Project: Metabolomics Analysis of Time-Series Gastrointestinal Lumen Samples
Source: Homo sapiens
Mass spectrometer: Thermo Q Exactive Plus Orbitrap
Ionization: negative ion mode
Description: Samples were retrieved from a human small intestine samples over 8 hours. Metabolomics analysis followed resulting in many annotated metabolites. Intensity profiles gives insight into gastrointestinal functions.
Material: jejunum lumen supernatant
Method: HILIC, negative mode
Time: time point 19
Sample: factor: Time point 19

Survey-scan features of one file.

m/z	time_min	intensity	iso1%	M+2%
133.065	8.88	4.1e5	5	-
131.045	8.88	2.8e5	-	-
325.143	8.88	2.8e5	14	-
292.004	8.88	2.2e5	-	-
229.936	8.88	2.0e5	-	-
196.975	8.88	1.8e5	-	-
288.119	8.88	1.3e5	-	-
532.206	8.88	1.0e5	36	-
347.125	8.88	1.0e5	11	-
129.040	8.88	8.8e4	-	-
104.067	8.88	7.3e4	-	-
534.218	8.88	6.7e4	-	-
132.059	8.89	2.6e5	-	-
102.054	8.89	1.6e5	-	-
186.988	8.89	1.0e5	-	-
185.946	8.89	6.6e4	-	-
232.931	8.89	3.7e5	-	-
320.111	8.89	2.4e5	-	-
251.002	8.89	5.9e4	-	-
318.099	8.90	2.6e5	14	-
128.034	8.90	2.0e5	-	-
340.080	8.90	1.2e5	7	-
248.989	8.90	1.2e5	-	-
233.929	8.90	1.1e5	-	-
289.992	8.90	4.8e5	11	2
343.099	8.90	4.7e5	19	-
191.018	8.90	2.0e5	-	-
365.081	8.90	1.5e5	-	-
367.094	8.90	1.4e5	-	-
342.093	8.90	1.1e5	-	-
135.047	8.90	8.7e4	-	-
143.950	8.90	7.3e4	-	-
233.935	8.91	7.4e4	-	-
286.973	8.91	6.6e4	-	-
421.065	8.91	2.1e5	19	-
402.177	8.91	9.4e4	-	-
217.051	8.92	2.5e5	6	-
171.045	8.92	1.5e5	-	-
403.182	8.92	7.3e4	-	-
165.018	8.92	6.8e4	-	-
173.058	8.92	6.3e4	-	-
332.145	8.93	3.0e5	14	-
207.022	8.93	1.3e5	-	-
390.869	8.93	1.1e5	29	-
221.902	8.93	7.2e4	-	-
219.097	8.94	4.0e5	9	-
239.033	8.94	1.8e5	7	-
229.004	8.94	6.3e4	-	-
547.236	8.94	6.2e4	-	-
116.927	8.94	3.8e5	-	-
131.045	8.94	2.8e5	-	-
132.866	8.95	2.9e5	-	-
174.087	8.95	1.9e5	7	-
145.060	8.95	1.1e5	-	-
243.059	8.95	9.7e4	-	-
131.081	8.95	9.2e4	-	-
241.046	8.95	7.5e4	-	-
307.021	8.95	6.2e4	-	-
208.933	8.95	1.4e5	-	-
210.930	8.95	6.0e4	-	-
225.060	8.96	4.6e5	8	-
172.957	8.96	9.0e4	-	-
102.955	8.96	8.8e4	-	-
564.168	8.96	8.0e4	21	28
248.960	8.96	6.3e4	-	-
553.225	8.96	6.5e4	33	-
132.866	8.97	3.1e5	-	-
517.187	8.97	2.2e5	20	-
61.987	8.97	1.7e5	-	-
493.192	8.97	1.4e5	18	-
214.047	8.97	1.3e5	-	-
523.088	8.97	1.1e5	-	-
445.071	8.97	9.7e4	-	-
491.179	8.98	2.6e5	22	-
73.028	8.98	1.9e5	-	-
476.180	8.98	1.7e5	19	-
556.163	8.98	9.8e4	-	-
513.161	8.98	7.7e4	18	-
274.104	8.98	7.1e4	-	-
473.161	8.98	6.5e4	32	24
143.033	8.99	2.7e5	-	-
544.198	8.99	1.3e5	19	-
202.082	8.99	1.2e5	-	-
71.012	8.99	1.0e5	-	-
492.208	8.99	5.9e4	-	-
89.023	9.00	5.2e5	-	-
100.932	9.00	2.8e5	-	-
87.007	9.00	9.3e4	-	-
129.935	9.00	6.0e4	-	-
449.169	9.01	3.1e5	16	3
73.028	9.01	2.6e5	-	-
113.023	9.01	1.9e5	11	-
119.033	9.01	1.1e5	-	-
115.038	9.01	1.0e5	-	-
173.925	9.01	7.2e4	-	-
317.146	9.01	7.1e4	-	-
446.150	9.01	6.6e4	-	-
387.246	9.01	6.0e4	17	-
405.107	9.01	1.2e5	36	-
71.012	9.01	1.1e5	-	-
386.975	9.01	9.1e4	-	-
116.024	9.01	8.1e4	-	-
417.124	9.01	5.8e4	-	-
89.023	9.02	4.7e5	-	-
456.104	9.02	1.7e5	28	-
65.013	9.02	1.2e5	-	-
75.007	9.03	9.5e4	-	-
276.119	9.03	7.6e4	-	-
574.197	9.03	1.0e5	22	-
132.866	9.04	3.7e5	-	-
73.028	9.04	1.9e5	-	-
119.033	9.05	9.0e4	-	-
61.987	9.05	6.1e4	-	-
75.007	9.05	8.2e4	-	-
371.118	9.06	6.8e4	-	-
131.033	9.06	7.4e4	-	-
89.023	9.06	5.7e5	4	-
162.047	9.06	3.9e5	-	-
97.028	9.06	3.7e5	8	-
729.229	9.06	7.0e4	-	-
143.033	9.07	4.5e5	7	-
73.028	9.07	3.9e5	3	-
100.932	9.07	3.1e5	-	-
96.778	9.07	2.5e5	-	-
71.012	9.07	2.0e5	-	-
83.012	9.07	1.6e5	-	-
705.206	9.07	1.4e5	-	-
281.087	9.07	1.4e5	-	-
96.780	9.07	1.3e5	-	-
87.007	9.07	1.3e5	-	-
133.049	9.07	6.9e4	-	-
85.277	9.07	6.7e4	-	-
263.076	9.07	1.9e5	12	-
221.065	9.07	1.3e5	8	-
115.038	9.07	1.2e5	-	-
119.033	9.07	1.1e5	-	-
125.023	9.07	7.4e4	-	-
684.227	9.08	4.3e5	30	7
113.023	9.08	2.6e5	8	-
203.066	9.08	1.4e5	-	-
427.128	9.08	7.6e4	-	-
98.905	9.08	6.1e4	-	-
426.124	9.09	4.2e5	-	-
517.187	9.09	3.6e5	21	-
719.201	9.09	6.5e4	-	-
89.023	9.10	5.4e5	-	-
100.932	9.10	3.1e5	-	-
409.095	9.10	1.5e5	16	-
533.171	9.10	8.1e4	31	-
415.108	9.10	6.6e4	-	-
94.271	9.10	6.1e4	-	-
132.866	9.10	4.1e5	-	-
431.139	9.10	1.8e5	-	-
101.023	9.11	3.5e5	-	-
75.007	9.11	9.4e4	-	-
102.955	9.12	1.1e5	-	-
473.161	9.12	6.9e4	20	-
380.085	9.12	2.2e5	-	-
523.088	9.12	1.6e5	16	-
100.932	9.12	1.9e5	-	-
149.063	9.12	1.8e5	5	-
131.045	9.12	8.5e4	-	-
140.984	9.12	6.0e4	-	-
354.177	9.13	2.1e5	17	-
247.093	9.15	1.1e5	9	-
136.862	9.15	1.0e5	-	-
102.955	9.15	1.6e5	-	-
145.060	9.15	7.4e4	-	-
140.984	9.15	7.0e4	-	-
243.059	9.16	9.1e4	-	-
116.927	9.17	2.1e5	-	-
216.098	9.17	1.8e5	10	-
445.072	9.17	1.4e5	19	31
246.109	9.17	1.4e5	9	-
323.097	9.17	1.3e5	17	-
87.007	9.18	7.0e4	-	-
258.181	9.18	6.4e4	15	-
102.955	9.19	2.0e5	-	-
140.984	9.19	6.7e4	-	-
104.952	9.19	6.4e4	-	-
61.987	9.19	1.7e5	-	-
116.927	9.20	2.5e5	-	-
102.955	9.20	2.5e5	-	-
92.926	9.21	9.2e4	-	-
61.987	9.21	1.7e5	-	-
134.864	9.22	2.6e5	-	-
248.960	9.22	1.9e5	-	-
564.169	9.22	1.5e5	20	31
316.947	9.22	1.1e5	-	-
238.931	9.22	6.1e4	-	-
172.957	9.22	2.2e5	-	-
140.985	9.22	6.7e4	-	-
116.927	9.23	2.9e5	-	-
210.930	9.23	1.1e5	-	-
242.943	9.23	7.5e4	-	-
202.082	9.23	8.2e4	-	-
233.077	9.23	6.0e4	10	-
203.066	9.24	2.7e5	8	-
247.093	9.24	2.2e5	11	-
269.075	9.25	6.1e4	12	-
61.987	9.25	1.9e5	-	-
180.972	9.25	9.6e4	-	-
104.952	9.25	9.4e4	-	-
92.926	9.25	9.0e4	-	-
273.070	9.25	7.1e4	9	-
161.055	9.27	6.6e4	-	-
102.955	9.28	2.5e5	-	-
94.924	9.28	6.0e4	-	-
61.987	9.28	1.9e5	-	-
246.109	9.29	2.3e5	9	-
232.093	9.29	2.2e5	10	-
135.048	9.29	1.8e5	-	-
253.130	9.29	9.5e4	14	-
225.048	9.29	8.4e4	-	-
160.841	9.29	7.8e4	-	-
185.055	9.29	7.3e4	-	-
161.055	9.30	4.0e5	6	-
75.007	9.30	1.0e5	-	-
229.043	9.30	8.3e4	9	-
131.045	9.30	6.3e4	-	-
208.933	9.30	2.4e5	-	-
162.838	9.31	7.7e4	-	-
116.927	9.31	2.9e5	-	-
61.987	9.31	2.0e5	-	-
353.087	9.31	9.3e4	-	-
140.985	9.31	7.0e4	-	-
421.065	9.32	5.5e5	14	4
113.023	9.32	1.3e5	6	-
489.052	9.32	6.4e4	15	-
202.082	9.32	2.5e5	8	-
274.104	9.32	1.2e5	12	-
87.007	9.32	7.3e4	-	-
221.059	9.32	5.9e4	-	-
61.987	9.33	2.0e5	-	-
303.130	9.33	9.9e4	13	-
261.022	9.33	9.0e4	10	-
333.141	9.34	2.3e5	12	-
275.088	9.34	1.2e5	10	-
188.066	9.34	1.1e5	-	-
369.117	9.34	5.9e4	-	-
116.927	9.35	3.1e5	-	-
194.037	9.35	6.3e4	22	-
101.023	9.35	1.3e5	-	-
75.007	9.35	1.0e5	-	-
289.115	9.35	6.1e4	10	-
134.041	9.36	2.1e5	-	-
341.108	9.36	3.5e5	13	3
132.029	9.37	1.0e5	-	-
409.095	9.37	9.5e4	14	-
87.007	9.37	6.9e4	-	-
75.007	9.38	1.0e5	-	-
386.240	9.38	6.5e4	18	-
116.927	9.39	3.0e5	-	-
161.055	9.39	1.1e5	-	-
172.829	9.39	6.3e4	-	-
293.005	9.40	1.0e5	-	-
168.835	9.40	6.9e4	-	-
170.832	9.41	1.0e5	-	-
61.987	9.41	1.7e5	-	-
202.082	9.41	1.3e5	8	-
229.043	9.41	6.1e4	-	-
225.017	9.41	2.7e5	-	-
260.088	9.41	2.2e5	10	-
193.006	9.41	1.4e5	-	-
131.045	9.41	8.4e4	-	-
214.988	9.41	8.1e4	-	-
135.075	9.42	6.5e4	-	-
134.041	9.43	4.7e5	-	-
116.927	9.43	3.0e5	-	-
315.068	9.43	1.1e5	-	-
203.035	9.43	2.3e5	-	-
293.087	9.44	4.4e5	-	-
132.866	9.44	2.9e5	-	-
132.029	9.44	1.8e5	6	-
262.104	9.44	1.0e5	10	-
416.178	9.44	9.9e4	19	-
61.987	9.44	1.6e5	-	-
273.120	9.44	1.2e5	13	-
303.130	9.44	9.9e4	20	-
300.080	9.44	8.9e4	16	-
390.131	9.44	7.9e4	14	-
316.125	9.45	1.6e5	16	-
87.007	9.46	6.7e4	-	-
387.113	9.47	5.4e5	13	4
179.055	9.47	2.9e5	-	-
225.098	9.47	1.3e5	10	-
409.095	9.47	6.7e4	13	-
499.146	9.47	5.8e4	24	-
341.108	9.47	4.0e5	13	-
477.164	9.47	2.6e5	16	7
132.029	9.47	1.8e5	-	-
101.023	9.47	1.4e5	-	-
275.976	9.47	1.3e5	-	-
455.101	9.47	1.1e5	15	-
404.103	9.47	9.2e4	-	-
191.018	9.47	7.5e4	-	-
221.902	9.47	6.5e4	-	-
165.018	9.47	5.9e4	-	-
290.098	9.47	5.8e4	-	-
116.024	9.48	8.7e4	-	-
274.104	9.49	3.5e5	10	-
219.061	9.49	2.2e5	7	-
132.029	9.49	1.9e5	6	-
115.919	9.49	7.4e4	-	-
134.041	9.50	4.9e5	12	-
91.058	9.50	4.8e5	-	-
337.050	9.50	8.5e4	-	-
117.016	9.50	6.8e4	-	-
233.077	9.50	3.1e5	8	-
117.015	9.51	8.4e4	-	-
100.932	9.51	1.2e5	-	-
132.866	9.54	2.7e5	-	-
188.066	9.54	2.4e5	6	-
259.104	9.54	2.1e5	10	-
102.955	9.54	8.6e4	-	-
61.987	9.55	1.5e5	-	-
100.932	9.55	1.2e5	-	-
218.077	9.55	3.5e5	7	-
75.007	9.55	1.0e5	-	-
134.041	9.56	4.0e5	-	-
580.164	9.56	1.4e5	22	38
289.114	9.56	7.7e4	10	-
590.193	9.56	6.0e4	21	-
61.987	9.57	1.5e5	-	-
544.187	9.57	6.1e4	20	-
132.866	9.57	2.6e5	-	-
135.019	9.57	6.1e4	-	-
131.081	9.57	7.6e4	-	-
132.029	9.58	1.7e5	-	-
245.088	9.58	1.5e5	9	-
138.125	9.58	1.1e5	-	-
248.135	9.59	1.9e5	-	-
333.058	9.59	1.7e5	10	-
87.007	9.59	8.2e4	-	-
135.077	9.59	6.3e4	-	-
354.259	9.60	1.3e5	13	23
179.141	9.60	3.4e5	-	-
255.109	9.60	2.4e5	11	-
138.125	9.60	2.0e5	9	-
260.088	9.60	1.8e5	10	-
347.215	9.60	1.6e5	12	38
376.241	9.60	1.1e5	12	29
156.076	9.60	7.0e4	-	-
528.370	9.60	6.8e4	19	60
256.991	9.60	6.1e4	-	-
241.091	9.61	4.0e5	-	-
91.058	9.61	3.7e5	-	-
369.197	9.61	1.2e5	-	-
174.100	9.61	1.1e5	-	-
243.085	9.61	9.4e4	-	-
371.191	9.61	6.4e4	10	-
231.062	9.61	6.1e4	-	-
331.142	9.62	8.0e4	17	-
218.077	9.62	2.4e5	7	-
387.113	9.62	2.4e5	16	-
501.209	9.62	1.4e5	23	-
341.108	9.62	9.5e4	14	-
377.084	9.63	1.2e5	-	-
309.078	9.63	6.0e4	-	-
447.183	9.64	8.3e4	22	-
386.129	9.64	6.8e4	-	-
376.100	9.64	6.0e4	-	-
245.088	9.66	1.6e5	8	-
317.131	9.66	6.9e4	-	-
134.041	9.66	5.1e5	11	-
91.058	9.66	4.4e5	4	-
116.927	9.66	1.8e5	-	-
211.082	9.66	1.7e5	18	-
96.968	9.66	1.2e5	-	-
101.023	9.66	1.1e5	10	-
87.007	9.66	7.7e4	-	-
217.051	9.66	7.0e4	-	-
248.088	9.67	4.1e5	10	-
332.031	9.67	2.9e5	15	-
227.080	9.67	2.1e5	-	-
132.029	9.67	2.0e5	7	-
340.081	9.67	1.4e5	17	-
100.932	9.67	1.2e5	-	-
160.090	9.67	8.7e4	7	-
362.874	9.67	7.9e4	24	-
319.062	9.67	7.2e4	-	-
105.018	9.67	6.8e4	-	-
135.042	9.67	6.6e4	-	-
135.077	9.67	6.3e4	-	-
135.020	9.67	6.2e4	-	-
92.024	9.67	6.1e4	-	-
213.084	9.68	2.9e5	7	-
221.135	9.68	1.5e5	8	-
135.028	9.68	7.1e4	-	-
124.039	9.68	6.0e4	-	-
376.146	9.68	5.8e4	-	-
89.023	9.69	4.0e5	-	-
75.007	9.69	1.1e5	-	-
281.072	9.69	7.4e4	-	-
349.135	9.69	2.2e5	14	-
548.231	9.70	1.7e5	26	-
275.099	9.71	8.5e4	6	-
320.109	9.71	7.1e4	-	-
105.018	9.71	6.9e4	-	-
61.987	9.71	1.6e5	-	-
